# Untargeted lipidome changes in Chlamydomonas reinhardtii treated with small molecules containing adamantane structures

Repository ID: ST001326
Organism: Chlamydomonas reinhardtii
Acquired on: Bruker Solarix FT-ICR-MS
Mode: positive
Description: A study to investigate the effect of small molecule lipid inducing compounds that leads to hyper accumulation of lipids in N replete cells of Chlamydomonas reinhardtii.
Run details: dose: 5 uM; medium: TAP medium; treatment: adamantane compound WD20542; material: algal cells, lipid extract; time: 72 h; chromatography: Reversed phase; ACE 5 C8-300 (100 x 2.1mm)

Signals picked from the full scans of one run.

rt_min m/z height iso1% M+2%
0.12 646.428 2.2e6 - -
0.17 645.478 1.9e6 - -
0.27 1923.929 2.8e6 - -
0.33 1932.226 5.1e6 - -
0.33 1940.591 4.7e6 - -
0.43 646.033 2.5e6 - -
0.51 1924.009 2.8e6 - -
0.53 1940.671 4.6e6 - -
0.54 1936.483 5.6e6 - -
0.55 1928.152 4.2e6 - -
0.59 646.152 2.4e6 - -
0.61 646.098 2.8e6 - -
0.65 1932.304 5.1e6 - -
0.65 646.170 2.6e6 - -
0.65 645.705 2.1e6 - -
0.65 646.637 2.0e6 - -
0.84 646.215 3.0e6 - -
0.84 646.679 2.2e6 - -
0.84 645.749 2.1e6 - -
0.88 1940.643 4.5e6 - -
0.91 1932.277 5.0e6 - -
0.91 646.271 2.8e6 - -
1.02 1944.857 2.9e6 - -
1.09 646.647 2.2e6 - -
1.24 1923.937 3.0e6 - -
1.33 1944.803 2.9e6 - -
1.33 646.031 2.1e6 - -
1.36 1928.074 4.2e6 - -
1.42 646.338 2.0e6 - -
1.44 1928.120 4.2e6 - -
1.44 645.870 2.8e6 - -
1.44 645.406 2.1e6 - -
1.49 1944.852 2.8e6 - -
1.50 1936.449 5.5e6 - -
1.51 1923.982 2.9e6 - -
1.57 646.059 2.7e6 - -
1.63 1936.433 5.5e6 - -
1.65 1928.101 4.3e6 - -
1.67 1940.644 4.5e6 - -
1.67 1944.840 2.9e6 - -
1.69 1923.980 2.8e6 - -
1.72 646.265 1.8e6 - -
1.73 1923.944 2.9e6 - -
1.74 646.324 2.6e6 - -
1.78 1928.068 4.1e6 - -
1.78 1944.803 2.7e6 - -
1.78 646.090 2.3e6 - -
1.81 1940.568 4.7e6 - -
1.92 1940.554 4.6e6 - -
1.93 1928.036 4.3e6 - -
1.97 646.504 1.9e6 - -
2.01 646.072 2.4e6 - -
2.14 645.552 2.1e6 - -
2.15 646.478 2.3e6 - -
2.17 646.013 2.9e6 - -
2.25 646.057 2.0e6 - -
2.26 645.780 2.0e6 - -
2.27 1932.218 5.1e6 - -
2.27 1928.061 4.0e6 - -
2.28 1944.768 3.1e6 - -
2.33 1936.357 5.5e6 - -
2.35 1932.193 5.0e6 - -
2.36 646.158 2.4e6 - -
2.42 1944.767 2.8e6 - -
2.44 646.304 2.8e6 - -
2.44 646.769 2.2e6 - -
2.47 1923.902 2.9e6 - -
2.49 646.341 2.1e6 - -
2.53 1936.366 5.6e6 - -
2.54 646.326 2.9e6 - -
2.54 645.864 2.3e6 - -
2.56 1932.173 5.1e6 - -
2.56 1923.878 2.9e6 - -
2.65 645.926 2.0e6 - -
2.70 1940.554 4.5e6 - -
2.70 1923.902 3.0e6 - -
2.72 1932.195 4.9e6 - -
2.78 645.860 2.0e6 - -
2.82 646.327 2.6e6 - -
2.82 646.793 2.1e6 - -
2.88 1940.519 4.6e6 - -
2.88 1923.857 2.9e6 - -
2.93 1923.887 2.9e6 - -
2.94 1936.324 5.6e6 - -
3.04 1936.354 5.5e6 - -
3.10 645.803 1.9e6 - -
3.16 646.274 2.8e6 - -
3.24 1932.123 4.9e6 - -
3.25 1940.489 4.5e6 - -
3.25 1923.828 2.8e6 - -
3.35 1940.522 4.6e6 - -
3.40 646.339 2.2e6 - -
3.44 1923.858 2.9e6 - -
3.47 646.266 2.9e6 - -
3.47 645.801 2.1e6 - -
3.49 646.315 2.9e6 - -
3.49 645.852 2.4e6 - -
3.49 646.786 2.3e6 - -
3.50 646.323 2.5e6 - -
3.70 1928.000 4.2e6 - -
3.71 1944.733 2.9e6 - -
3.79 1936.331 5.5e6 - -
3.84 1932.156 5.2e6 - -
3.86 646.704 2.0e6 - -
3.91 645.814 2.1e6 - -
3.94 1936.313 5.7e6 - -
3.94 1927.948 4.4e6 - -
4.01 1940.478 4.9e6 - -
4.01 1944.676 3.0e6 - -
4.12 646.299 2.7e6 - -
4.15 1927.996 4.2e6 - -
4.15 646.766 2.2e6 - -
4.15 645.835 2.2e6 - -
4.22 646.170 2.4e6 - -
4.22 646.636 2.0e6 - -
4.23 1940.524 4.6e6 - -
4.25 646.265 2.5e6 - -
4.31 1944.727 3.0e6 - -
4.31 646.661 2.1e6 - -
4.37 646.181 2.3e6 - -
4.40 1932.149 5.1e6 - -
4.46 1923.881 2.9e6 - -
4.50 1936.324 5.6e6 - -
4.50 1923.859 2.8e6 - -
4.50 645.993 1.8e6 - -
4.56 645.960 2.6e6 - -
4.56 645.496 1.8e6 - -
4.73 646.015 1.8e6 - -
4.74 646.118 2.0e6 - -
4.76 1923.875 2.9e6 - -
4.76 645.636 1.8e6 - -
4.82 645.542 2.2e6 - -
4.82 646.473 2.1e6 - -
4.86 1928.028 4.3e6 - -
4.86 646.006 2.7e6 - -
4.90 1923.890 3.1e6 - -
5.01 1936.354 5.6e6 - -
5.09 1923.855 3.0e6 - -
5.13 1932.152 5.2e6 - -
5.24 645.504 1.9e6 - -
5.28 645.533 1.9e6 - -
5.32 1944.777 2.9e6 - -
5.35 1932.199 5.2e6 - -
5.38 1940.554 4.7e6 - -
5.44 1932.208 4.9e6 - -
5.49 646.049 1.9e6 - -
5.58 1923.912 2.9e6 - -
5.61 1936.378 5.5e6 - -
5.61 646.472 1.8e6 - -
5.71 1923.910 2.9e6 - -
5.72 646.354 2.0e6 - -
5.76 1928.047 4.3e6 - -
5.79 646.068 2.6e6 - -
5.79 645.604 1.9e6 - -
5.83 646.092 2.8e6 - -
5.86 646.469 1.9e6 - -
5.91 646.092 2.1e6 - -
5.93 1932.237 5.0e6 - -
5.95 1928.081 4.2e6 - -
5.99 1940.583 4.6e6 - -
6.07 646.187 2.2e6 - -
6.09 1932.208 5.1e6 - -
6.11 646.129 2.6e6 - -
6.14 646.088 2.7e6 - -
6.19 1944.793 2.9e6 - -
6.20 1928.051 4.2e6 - -
6.24 1944.764 2.8e6 - -
6.25 1940.534 4.8e6 - -
6.31 1936.386 5.5e6 - -
6.35 1940.566 4.4e6 - -
6.37 1936.356 5.6e6 - -
6.37 1923.886 2.8e6 - -
6.37 645.711 1.9e6 - -
6.43 1940.580 4.6e6 - -
6.43 1928.055 4.3e6 - -
6.44 1932.203 5.0e6 - -
6.44 1944.789 2.9e6 - -
6.47 646.099 2.6e6 - -
6.47 646.564 2.1e6 - -
6.50 645.677 1.8e6 - -
6.56 646.230 1.8e6 - -
6.60 1944.803 3.0e6 - -
6.62 646.667 1.9e6 - -
6.64 646.265 2.6e6 - -
6.66 1932.225 5.3e6 - -
6.66 1940.593 4.7e6 - -
6.66 646.347 2.8e6 - -
6.70 1936.401 5.7e6 - -
6.72 1928.071 4.3e6 - -
6.74 1940.625 4.6e6 - -
6.77 645.761 2.0e6 - -
6.82 646.284 2.6e6 - -
6.82 646.751 2.1e6 - -
6.82 645.818 2.0e6 76 -
6.84 646.707 1.9e6 - -
6.85 1923.964 2.9e6 - -
6.87 1932.258 5.4e6 - -
6.87 1928.103 4.4e6 - -
6.88 1944.835 3.0e6 - -
6.91 1936.432 5.7e6 - -
